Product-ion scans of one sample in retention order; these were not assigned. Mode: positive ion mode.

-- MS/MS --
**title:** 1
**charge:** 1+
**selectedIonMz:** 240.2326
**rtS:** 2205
# mz  Int.
86.112  0.54
88.897  0.06
97.024  0.05
100.118  0.40
138.152  0.13
140.175  0.10
146.057  0.05
150.192  0.07
151.024  0.24
152.076  0.21
154.149  0.25
155.146  0.06
156.198  0.05
164.092  0.14
165.056  0.03
166.102  0.15
169.177  0.21
180.196  0.47
181.218  1.00
182.035  0.30
186.225  0.07
194.238  0.20
195.143  0.06
198.172  0.18
199.160  0.06
204.176  0.05
207.216  0.13
222.200  0.73
223.277  0.99

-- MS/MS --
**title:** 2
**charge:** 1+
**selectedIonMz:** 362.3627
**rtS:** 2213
# mz  Int.
111.020  0.06
125.996  0.08
136.903  0.15
161.011  0.10
162.138  0.05
167.148  0.03
182.913  0.11
193.164  0.07
200.163  0.12
205.257  0.06
217.234  0.06
237.266  0.06
244.997  0.04
261.067  0.05
265.110  0.07
285.220  0.05
286.352  0.03
288.150  0.08
291.320  0.11
293.364  0.07
302.277  0.03
306.185  0.05
313.368  0.16
318.320  0.10
320.156  0.10
321.168  0.04
326.372  0.12
345.387  1.00

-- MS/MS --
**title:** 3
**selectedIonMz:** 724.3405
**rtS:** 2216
# mz  Int.
266.188  0.13
293.195  0.08
299.276  0.12
336.195  0.13
364.179  0.40
382.327  0.09
383.444  0.32
401.934  0.08
448.429  0.14
487.568  0.11
534.177  0.10
543.704  0.11
569.833  0.09
593.514  0.09
599.705  0.23
600.716  0.26
605.433  0.15
637.564  0.27
638.725  0.17
639.337  0.25
640.285  0.08
649.909  0.09
651.535  0.10
661.440  0.19
664.541  0.80
665.662  0.34
666.628  0.27
679.753  0.35
681.274  0.30
690.872  0.08
691.667  0.18
692.953  0.17
705.651  0.18
706.717  1.00
707.621  0.53
714.976  0.19

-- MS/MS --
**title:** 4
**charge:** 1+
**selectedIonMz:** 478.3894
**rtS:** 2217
# mz  Int.
169.151  0.03
287.311  0.05
300.347  1.00
301.298  0.10
348.399  0.04
392.970  0.03
394.065  0.04
403.403  0.04
415.448  0.05
418.389  0.05
423.478  0.10
442.532  0.03
443.484  0.03
451.765  0.03
460.515  0.46
461.403  0.31

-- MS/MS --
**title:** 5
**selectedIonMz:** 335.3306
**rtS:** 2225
# mz  Int.
95.085  0.18
97.065  0.11
97.101  0.10
107.085  0.09
109.101  0.28
111.080  0.06
111.117  0.12
121.101  0.19
123.117  0.42
125.096  0.18
125.132  0.05
128.953  0.05
135.117  0.09
137.132  0.16
149.132  0.17
151.148  0.07
153.164  0.03
165.163  0.05
167.143  0.18
177.163  0.09
191.179  0.12
205.194  0.05
215.107  0.04
230.114  0.04
288.754  0.03
291.088  0.04
292.150  0.04
312.936  0.03
317.320  0.13
327.217  0.03
335.334  1.00

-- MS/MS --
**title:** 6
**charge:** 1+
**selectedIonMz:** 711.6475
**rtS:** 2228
# mz  Int.
336.203  0.33
384.462  0.13
403.292  0.17
429.522  0.16
431.371  0.12
435.447  0.13
460.523  0.13
465.419  0.13
483.509  0.15
495.286  0.14
509.509  0.11
519.193  0.11
529.475  0.16
565.728  0.12
571.521  0.20
580.835  0.13
587.703  0.12
591.845  0.12
614.911  0.22
625.301  0.24
626.325  0.54
630.477  0.15
635.367  0.12
648.637  0.19
651.430  0.16
652.647  0.97
653.625  0.78
666.298  0.27
673.577  0.21
682.254  0.27
683.339  0.13
692.830  0.17
693.551  0.39
695.361  0.12
702.969  1.00
703.681  0.24

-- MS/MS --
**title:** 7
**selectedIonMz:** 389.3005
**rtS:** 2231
# mz  Int.
108.990  0.04
121.002  0.04
122.013  0.04
133.961  0.04
137.151  0.09
153.006  0.07
163.112  0.09
172.077  0.05
177.188  0.04
203.182  0.04
206.108  0.05
211.139  0.04
237.215  0.04
259.271  0.07
262.950  0.06
277.254  0.09
279.256  0.15
281.312  0.04
283.234  0.10
284.267  0.05
303.224  0.04
304.018  0.06
304.955  0.15
307.253  0.07
308.185  0.05
331.365  0.15
344.240  0.10
344.898  0.05
346.090  0.04
347.277  0.04
353.399  0.22
354.388  0.56
359.314  0.08
371.370  1.00
372.295  0.22
387.351  0.16

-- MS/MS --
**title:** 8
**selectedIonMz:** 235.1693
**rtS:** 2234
# mz  Int.
106.982  0.03
118.081  1.00
129.045  0.04
137.067  0.07
139.138  0.04
165.122  0.03
175.032  0.07
177.128  0.10
179.162  0.14
193.101  0.14
203.166  0.03
217.113  0.49

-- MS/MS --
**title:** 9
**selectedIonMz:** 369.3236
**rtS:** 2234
# mz  Int.
106.086  0.02
112.076  0.07
161.900  0.02
174.063  0.02
186.852  0.02
223.188  0.03
257.293  0.02
257.911  0.02
327.079  0.07
351.345  0.57
369.324  1.00

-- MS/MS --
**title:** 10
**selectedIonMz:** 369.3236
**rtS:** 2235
# mz  Int.
243.253  0.03
285.226  0.03
327.285  0.04
333.279  0.05
351.404  1.00
352.357  0.06

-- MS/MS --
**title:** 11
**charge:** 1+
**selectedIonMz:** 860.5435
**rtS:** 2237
# mz  Int.
339.021  0.13
353.063  0.13
419.040  0.27
482.503  0.11
507.399  0.18
509.276  0.12
550.476  0.18
662.747  0.11
673.305  0.13
675.759  1.00
677.887  0.31
686.753  0.14
691.605  0.32
694.931  0.14
718.345  0.12
720.586  0.26
724.445  0.14
725.701  0.19
730.433  0.11
731.350  0.11
734.663  0.11
737.095  0.16
740.911  0.52
748.595  0.15
759.591  0.13
773.493  0.53
775.476  0.62
783.520  0.25
801.589  1.00
816.447  0.20
817.779  0.14
826.573  0.17
828.572  0.13
842.754  0.54
843.745  0.89
860.554  0.31

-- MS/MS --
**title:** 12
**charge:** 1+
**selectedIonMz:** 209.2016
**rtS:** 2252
# mz  Int.
81.110  0.05
85.119  0.07
98.947  0.06
124.114  0.04
125.136  0.06
135.068  0.12
139.130  0.13
145.100  0.08
149.086  0.44
151.104  0.12
153.058  0.06
166.189  0.10
167.203  0.22
168.007  0.09
177.165  0.06
182.224  0.25
191.138  1.00
194.211  0.04
206.122  0.07

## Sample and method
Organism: Homo sapiens
Acquired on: LTQ Orbitrap Velos
Study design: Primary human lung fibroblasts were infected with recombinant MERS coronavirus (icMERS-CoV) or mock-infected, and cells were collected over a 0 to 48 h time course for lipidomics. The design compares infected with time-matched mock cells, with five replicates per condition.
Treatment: mock infection (no virus)
Material: primary lung fibroblasts
Time: 36 h
Method: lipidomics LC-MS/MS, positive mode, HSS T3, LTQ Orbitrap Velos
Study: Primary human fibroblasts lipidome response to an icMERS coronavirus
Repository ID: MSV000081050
